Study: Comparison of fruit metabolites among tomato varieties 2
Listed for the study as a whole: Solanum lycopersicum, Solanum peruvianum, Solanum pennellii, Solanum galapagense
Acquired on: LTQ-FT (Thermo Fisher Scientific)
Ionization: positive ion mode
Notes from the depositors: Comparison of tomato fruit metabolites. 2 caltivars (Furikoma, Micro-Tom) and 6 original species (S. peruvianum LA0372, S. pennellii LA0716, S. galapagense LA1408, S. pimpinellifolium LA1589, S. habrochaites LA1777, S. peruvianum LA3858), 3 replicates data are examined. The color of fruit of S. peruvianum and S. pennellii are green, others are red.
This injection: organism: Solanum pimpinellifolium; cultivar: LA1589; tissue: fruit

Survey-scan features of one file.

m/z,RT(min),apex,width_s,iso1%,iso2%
1103.701,14.50,9.9e3,16,-,-
294.260,14.50,4.2e3,11,-,-
332.116,14.56,3.3e4,7,-,-
235.111,14.56,2.5e4,7,-,-
300.108,14.56,1.3e4,9,-,-
541.280,14.56,1.1e4,21,-,-
173.128,14.56,1.0e4,63,-,-
810.432,14.56,9.8e3,26,-,-
266.162,14.59,6.0e4,7,-,-
469.353,14.59,1.8e4,28,-,-
818.412,14.59,1.7e4,43,-,-
179.081,14.59,1.2e4,14,-,-
759.234,14.65,2.2e4,8,-,-
330.112,14.65,1.3e4,8,-,-
143.118,14.65,1.0e4,21,-,-
142.097,14.68,3.5e4,16,-,-
249.206,14.68,3.2e4,23,-,-
766.233,14.68,2.6e4,11,-,-
220.118,14.68,2.0e4,8,-,-
445.103,14.71,1.6e4,7,-,-
812.418,14.71,1.2e4,28,-,-
412.120,14.74,7.6e4,7,-,-
984.356,14.77,6.1e4,9,-,-
236.184,14.77,3.9e4,23,-,-
308.000,14.77,1.1e4,30,-,-
556.209,14.77,1.1e4,16,-,-
556.217,14.80,6.2e4,10,-,-
312.233,14.80,4.2e4,5,-,-
596.237,14.80,2.8e4,7,-,-
610.294,14.80,8.8e3,42,-,-
575.291,14.83,9.4e4,9,-,-
312.165,14.83,7.2e4,7,-,-
378.039,14.83,2.3e4,30,-,-
207.159,14.83,1.1e4,71,-,-
412.109,14.83,4.9e3,11,-,-
377.041,14.86,5.0e4,28,-,-
332.116,14.86,3.3e4,9,-,-
248.186,14.86,2.1e4,7,-,-
343.106,14.89,4.6e4,9,-,-
294.264,14.89,2.1e4,7,-,-
281.157,14.89,1.6e4,16,-,-
142.098,14.89,4.5e3,12,-,-
446.148,14.92,4.5e4,9,-,-
142.098,14.92,3.4e4,25,-,-
363.092,14.92,2.2e4,11,-,-
298.186,14.92,1.8e4,14,-,-
416.137,14.92,1.6e4,7,-,-
166.086,14.92,8.5e3,38,-,-
412.121,14.95,7.1e4,11,-,-
325.186,14.95,3.7e4,7,-,-
810.382,14.95,1.2e4,17,-,-
1119.726,14.95,1.1e4,34,-,-
336.165,14.98,3.6e4,8,-,-
308.134,14.98,3.3e4,8,-,-
356.155,14.98,1.0e4,7,-,-
1495.779,15.00,9.9e3,17,-,-
379.039,15.03,4.9e4,14,13,-
631.199,15.03,3.5e4,7,-,-
266.233,15.03,2.5e4,39,-,-
236.184,15.06,3.7e4,21,-,-
378.039,15.06,2.4e4,8,-,-
229.155,15.06,1.9e4,6,-,-
252.217,15.06,1.1e4,37,-,-
1123.678,15.06,7.2e3,10,-,-
187.144,15.11,3.6e4,6,-,-
146.118,15.11,1.2e4,14,-,-
383.191,15.14,2.7e4,7,-,-
229.155,15.14,1.6e4,8,-,-
195.088,15.14,1.5e4,70,-,-
822.285,15.17,3.3e4,11,29,-
343.102,15.17,1.7e4,7,-,-
384.169,15.19,3.2e4,8,-,-
261.144,15.19,2.8e4,6,-,-
810.899,15.19,2.4e4,16,-,-
305.160,15.19,2.1e4,5,-,-
501.161,15.22,2.5e4,6,-,-
171.076,15.22,1.6e4,46,-,-
810.432,15.22,1.4e4,74,90,-
382.029,15.25,1.3e4,23,-,-
459.156,15.27,2.9e4,8,-,-
431.158,15.27,2.5e4,6,-,-
266.233,15.27,2.5e4,13,-,-
472.133,15.27,1.2e4,9,-,-
472.138,15.30,7.2e4,11,22,-
487.166,15.30,3.3e4,8,-,-
198.185,15.30,1.7e4,52,-,-
660.249,15.32,3.0e4,6,-,-
540.947,15.32,2.8e4,88,-,-
308.001,15.32,1.4e4,29,-,-
401.138,15.35,3.7e4,8,-,-
377.041,15.38,4.7e4,14,-,-
142.098,15.38,4.2e4,13,-,-
449.165,15.38,2.0e4,6,-,-
325.185,15.38,1.4e4,10,-,-
394.170,15.38,1.2e4,15,-,-
550.159,15.40,2.4e4,21,-,-
456.154,15.43,5.5e4,8,-,-
294.264,15.43,2.6e4,52,-,-
612.208,15.43,9.3e3,60,-,-
488.176,15.46,3.6e4,8,-,-
